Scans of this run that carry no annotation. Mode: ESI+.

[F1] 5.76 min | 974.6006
{"mz": [184.0738, 651.5365, 756.5585, 780.5580, 950.5887, 974.5884], "intensity": [0.17, 0.06, 0.81, 1.00, 0.15, 0.28]}

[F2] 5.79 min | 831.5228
{"mz": [184.0738, 185.0765, 828.9475], "intensity": [1.00, 0.17, 0.08]}

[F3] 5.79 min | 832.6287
{"mz": [184.0740, 185.0769, 186.0783, 829.9466], "intensity": [1.00, 0.24, 0.07, 0.05]}

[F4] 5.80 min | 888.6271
{"mz": [184.0734, 341.3068, 342.3088, 603.5370, 627.5346, 628.5397, 669.4859, 793.4845, 830.5725, 832.5798, 852.5579, 880.5877, 888.6265], "intensity": [0.14, 0.03, 0.02, 0.05, 0.08, 0.44, 0.03, 0.02, 1.00, 0.17, 0.12, 0.27, 0.26]}

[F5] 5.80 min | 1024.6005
{"mz": [184.0730, 341.3036, 628.5412, 628.5709, 651.5366, 830.5703, 832.5898, 880.5656, 880.5909, 888.5717, 888.6163, 911.5702, 928.5419, 928.5906, 928.6480, 1024.5983], "intensity": [0.08, 0.03, 0.14, 0.02, 0.49, 1.00, 0.03, 0.03, 0.05, 0.03, 0.07, 0.10, 0.08, 0.04, 0.03, 0.16]}

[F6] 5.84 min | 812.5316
{"mz": [184.0745, 341.3059, 385.2776, 502.3363, 520.3442, 526.3292, 627.5364, 671.5057, 806.5727, 812.5434], "intensity": [1.00, 0.07, 0.03, 0.02, 0.05, 0.03, 0.71, 0.32, 0.69, 0.92]}

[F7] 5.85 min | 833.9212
{"mz": [184.0738, 185.0767, 186.0782, 341.3079, 385.2762, 627.5353, 671.5063, 806.5765, 811.5963, 812.5435], "intensity": [0.41, 0.12, 0.07, 0.08, 0.03, 1.00, 0.36, 0.18, 0.02, 0.92]}

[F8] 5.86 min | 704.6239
{"mz": [86.0983, 125.0011, 184.0742, 185.0769, 686.5720, 702.3569], "intensity": [0.03, 0.03, 1.00, 0.38, 0.11, 0.06]}

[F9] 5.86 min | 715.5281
{"mz": [184.0740, 573.4917, 574.4938, 704.5853], "intensity": [0.06, 1.00, 0.50, 0.09]}

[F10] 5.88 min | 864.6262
{"mz": [184.0743, 604.5400, 651.5372, 652.5432, 653.5464, 780.5612, 806.5743, 809.5829, 838.5555, 864.6271], "intensity": [0.13, 0.06, 0.02, 0.04, 0.24, 0.06, 1.00, 0.10, 0.14, 0.18]}

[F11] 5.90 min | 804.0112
{"mz": [184.0742, 706.5410, 745.5583], "intensity": [0.76, 1.00, 0.37]}

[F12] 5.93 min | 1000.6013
{"mz": [184.0742, 806.5718, 856.5892, 1000.6062], "intensity": [0.16, 0.47, 1.00, 0.14]}

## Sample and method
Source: Rattus norvegicus
Preparation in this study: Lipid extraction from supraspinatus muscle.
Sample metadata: health: rotator cuff tear; material: supraspinatus muscle; setting: right shoulder; time: 10 days after surgery
Title: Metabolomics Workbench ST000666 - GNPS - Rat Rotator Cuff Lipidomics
